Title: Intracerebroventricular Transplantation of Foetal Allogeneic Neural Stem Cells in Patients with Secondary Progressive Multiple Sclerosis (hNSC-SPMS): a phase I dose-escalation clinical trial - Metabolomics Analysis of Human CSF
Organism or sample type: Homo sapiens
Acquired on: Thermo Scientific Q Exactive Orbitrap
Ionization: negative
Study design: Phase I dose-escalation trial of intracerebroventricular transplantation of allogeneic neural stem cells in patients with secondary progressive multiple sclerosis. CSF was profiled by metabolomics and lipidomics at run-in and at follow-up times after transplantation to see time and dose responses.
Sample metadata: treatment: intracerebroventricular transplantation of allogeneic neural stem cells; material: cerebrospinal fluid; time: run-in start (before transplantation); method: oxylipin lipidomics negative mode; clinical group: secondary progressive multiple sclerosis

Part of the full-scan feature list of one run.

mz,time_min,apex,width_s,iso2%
283.228,4.53,2.2e4,14,-
137.035,4.53,2.0e4,12,-
345.132,4.54,5.7e4,3,-
327.094,4.54,3.8e4,2,-
108.044,4.54,2.8e4,19,-
242.943,4.54,2.4e4,19,-
573.091,4.54,2.4e4,2,-
112.039,4.54,2.4e4,19,-
161.045,4.54,2.1e4,17,-
499.072,4.54,5.4e4,2,45
446.085,4.54,2.7e4,3,-
167.082,4.54,2.5e4,19,-
198.941,4.54,2.1e4,17,-
337.185,4.54,2.1e4,13,-
341.270,4.55,6.9e4,2,-
171.019,4.55,2.9e4,19,-
153.102,4.55,2.6e4,18,-
526.041,4.55,2.1e4,2,-
121.039,4.56,3.3e4,19,-
789.422,4.56,2.9e4,2,-
158.892,4.56,2.8e4,18,-
169.097,4.56,2.7e4,18,-
385.260,4.56,2.3e4,2,-
512.237,4.56,2.3e4,18,-
248.080,4.56,2.1e4,16,-
306.179,4.56,4.1e4,8,-
164.926,4.56,3.6e4,19,-
289.937,4.56,2.4e4,17,-
487.018,4.56,2.0e4,3,-
150.066,4.57,5.4e4,20,-
179.056,4.57,2.8e4,3,-
303.989,4.57,2.7e4,17,-
405.035,4.57,2.7e4,4,-
407.257,4.58,2.1e5,2,28
165.261,4.58,5.0e4,2,-
409.273,4.58,1.2e5,2,36
249.978,4.58,4.8e4,22,-
164.820,4.58,2.4e4,6,-
227.004,4.58,2.2e4,7,-
225.007,4.59,2.4e5,4,-
523.062,4.59,5.8e4,4,-
373.163,4.59,2.3e4,8,-
130.982,4.59,2.1e4,18,-
305.176,4.60,2.2e5,8,-
503.286,4.60,3.4e4,3,-
202.939,4.60,2.0e4,18,-
323.190,4.60,6.2e4,3,-
233.028,4.60,3.1e4,4,-
192.928,4.60,3.0e4,18,-
226.024,4.61,4.5e4,7,-
307.047,4.61,3.3e4,4,-
300.044,4.62,1.2e5,2,-
588.331,4.62,8.0e4,3,-
425.071,4.62,7.8e4,3,-
316.057,4.62,7.5e4,3,-
317.054,4.62,4.9e4,3,-
424.074,4.62,4.5e4,3,-
365.035,4.62,3.0e4,3,-
295.228,4.62,2.1e4,10,-
243.196,4.62,1.1e5,3,-
433.012,4.62,7.9e4,6,-
479.018,4.62,5.7e4,2,-
106.040,4.62,4.8e4,19,-
301.040,4.62,4.0e4,3,-
524.278,4.62,3.0e4,2,-
199.170,4.62,2.7e4,4,-
270.216,4.62,2.1e4,18,-
120.055,4.63,5.0e4,19,-
156.894,4.63,4.4e4,19,-
583.433,4.63,3.1e4,3,-
125.071,4.63,2.7e4,18,-
291.016,4.63,2.3e4,6,-
418.958,4.64,1.2e5,3,24
383.143,4.64,4.7e4,8,-
148.979,4.64,2.1e4,18,-
645.066,4.64,2.5e5,2,39
667.048,4.64,1.4e5,2,34
689.093,4.64,7.9e4,2,44
759.044,4.64,6.8e4,3,43
576.997,4.64,4.5e4,2,-
713.053,4.64,4.1e4,3,-
662.056,4.64,3.7e4,3,54
683.093,4.64,2.9e4,3,-
205.159,4.65,6.9e4,2,-
581.049,4.65,3.5e4,3,44
164.895,4.65,3.0e4,18,-
393.172,4.66,1.8e5,7,-
301.023,4.66,7.7e4,5,-
204.940,4.66,3.4e4,19,-
181.097,4.66,2.6e4,19,-
569.068,4.66,2.3e4,4,-
173.030,4.66,2.0e4,18,-
361.167,4.66,2.3e5,3,-
282.995,4.66,1.3e5,5,-
564.331,4.66,8.1e4,2,-
499.072,4.66,5.8e4,4,58
351.138,4.66,5.8e4,2,-
216.124,4.66,3.0e4,18,-
449.098,4.66,2.9e4,2,-
168.102,4.66,2.7e4,18,-
353.135,4.66,2.5e4,2,-
315.254,4.66,2.2e4,19,-
583.120,4.67,3.0e5,2,32
241.039,4.67,2.0e5,3,-
573.091,4.67,1.8e5,3,62
537.114,4.67,6.1e4,2,34
403.092,4.67,5.0e4,2,-
379.189,4.67,4.7e4,2,-
627.147,4.67,4.4e4,2,-
242.038,4.67,2.7e4,3,-
429.154,4.67,2.7e4,2,-
317.037,4.67,4.9e4,2,-
367.216,4.67,4.0e4,3,-
653.302,4.67,3.9e4,2,-
399.275,4.67,3.7e4,3,-
461.159,4.67,2.4e4,8,-
527.021,4.68,4.8e4,3,-
500.279,4.69,3.8e4,3,-
495.049,4.70,2.9e5,2,25
299.259,4.70,1.9e5,3,-
449.043,4.70,7.7e4,3,23
485.020,4.70,7.7e4,2,50
367.245,4.70,3.3e4,17,-
259.119,4.71,4.1e4,3,-
493.070,4.72,1.5e5,2,22
389.041,4.72,4.1e4,9,-
483.041,4.72,3.8e4,3,58
327.254,4.72,2.6e4,3,-
499.073,4.74,6.0e4,3,55
509.101,4.75,3.5e4,3,-
333.138,4.75,4.3e4,4,-
379.144,4.75,3.1e4,4,-
115.919,4.76,2.0e5,18,-
559.039,4.76,3.3e4,3,-
451.023,4.76,2.7e4,2,-
271.228,4.77,1.2e5,3,-
331.213,4.77,3.6e4,2,-
434.991,4.77,2.8e4,2,-
659.118,4.78,1.4e5,2,38
525.041,4.78,7.3e4,2,30
649.089,4.78,5.6e4,2,69
571.047,4.78,2.4e4,2,-
583.029,4.78,2.7e4,2,-
595.101,4.78,2.1e4,2,-
493.124,4.79,2.0e5,2,20
471.080,4.79,3.8e4,1,-
417.071,4.79,3.4e4,1,-
743.140,4.79,3.1e4,1,-
479.109,4.79,3.0e4,1,-
407.086,4.80,1.7e5,2,-
671.417,4.80,9.2e4,2,-
685.116,4.80,8.6e4,2,-
339.291,4.80,7.8e4,2,-
443.063,4.80,6.7e4,1,-
477.075,4.80,4.3e4,1,-
315.039,4.80,2.7e4,1,-
331.053,4.80,2.6e5,2,-
313.042,4.80,2.1e5,2,-
387.061,4.80,9.2e4,2,-
395.244,4.80,4.9e4,2,-
527.020,4.81,1.3e5,2,-
239.670,4.81,1.8e5,3,-
223.677,4.82,2.3e5,3,-
614.076,4.82,1.7e5,3,-
224.672,4.82,1.7e5,3,-
436.082,4.82,1.3e5,3,-
139.006,4.82,1.2e5,13,-
118.961,4.82,2.4e5,3,-
613.076,4.82,2.2e5,3,-
242.039,4.82,2.0e5,2,-
137.026,4.82,1.7e5,3,-
147.029,4.82,1.7e5,3,-
433.012,4.82,1.6e5,2,-
299.051,4.82,1.6e5,4,-
152.967,4.82,1.5e5,2,-
431.033,4.82,1.4e5,3,-
133.985,4.82,1.4e5,3,-
140.071,4.82,1.2e5,8,-
145.049,4.82,1.1e5,2,-
561.041,4.82,9.3e4,3,-
222.318,4.82,8.8e4,3,-
221.049,4.83,3.1e5,2,-
135.047,4.83,2.9e5,4,-
540.331,4.83,2.5e5,3,-
169.034,4.83,2.2e5,3,-
312.172,4.83,2.0e5,3,-
243.035,4.83,2.0e5,3,-
227.004,4.83,1.9e5,3,-
207.087,4.83,1.6e5,3,-
307.035,4.83,1.4e5,3,-
158.977,4.83,1.4e5,3,-
565.163,4.83,9.8e4,3,-
422.190,4.83,2.3e5,9,-
284.085,4.83,1.9e5,3,-
103.039,4.83,1.9e5,9,-
282.995,4.83,1.6e5,4,-
357.014,4.84,3.3e5,3,-
302.005,4.84,2.9e5,2,-
347.011,4.84,2.0e5,2,-
377.039,4.84,2.5e5,2,-
